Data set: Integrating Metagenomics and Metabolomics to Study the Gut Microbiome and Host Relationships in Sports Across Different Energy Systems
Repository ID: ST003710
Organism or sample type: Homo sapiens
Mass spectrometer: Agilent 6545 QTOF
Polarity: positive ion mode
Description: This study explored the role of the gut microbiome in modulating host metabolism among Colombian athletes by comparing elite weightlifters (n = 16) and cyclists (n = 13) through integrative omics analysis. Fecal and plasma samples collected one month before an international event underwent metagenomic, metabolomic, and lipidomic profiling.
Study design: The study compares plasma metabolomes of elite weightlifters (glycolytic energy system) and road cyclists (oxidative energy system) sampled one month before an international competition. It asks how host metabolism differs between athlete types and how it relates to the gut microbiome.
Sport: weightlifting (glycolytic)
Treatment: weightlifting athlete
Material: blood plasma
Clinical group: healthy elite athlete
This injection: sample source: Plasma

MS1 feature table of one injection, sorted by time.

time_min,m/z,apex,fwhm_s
15.51,373.100,4.7e3,7
15.51,225.043,4.2e3,7
15.51,743.537,3.2e3,16
15.51,408.369,3.1e3,4
15.51,380.251,2.6e3,25
15.51,720.588,2.4e3,56
15.51,224.064,2.3e3,7
15.51,732.032,2.3e3,26
15.51,372.244,1.9e3,22
15.51,343.286,1.8e3,16
15.51,905.424,1.7e3,39
15.51,809.492,1.4e3,8
15.53,539.431,6.6e3,7
15.53,347.316,5.3e3,5
15.53,540.441,3.1e3,11
15.53,719.578,3.0e3,30
15.53,785.489,2.5e3,37
15.53,801.487,1.6e3,27
15.55,538.424,5.1e3,12
15.55,431.387,4.1e3,30
15.55,827.487,3.6e3,56
15.55,753.562,2.2e3,53
15.55,117.091,1.8e3,16
15.55,147.117,1.4e3,9
15.56,468.420,5.8e3,7
15.56,282.222,4.1e3,4
15.56,133.101,2.4e3,9
15.56,800.543,2.3e3,72
15.56,163.149,2.2e3,5
15.56,105.070,1.4e3,11
15.56,59.930,1.2e3,9
15.58,754.572,3.3e3,10
15.58,841.457,3.0e3,42
15.58,371.245,2.5e3,44
15.58,800.670,2.4e3,84
15.58,771.029,2.0e3,33
15.58,520.408,2.0e3,10
15.58,489.357,1.7e3,5
15.58,441.322,1.6e3,14
15.58,856.717,1.5e3,20
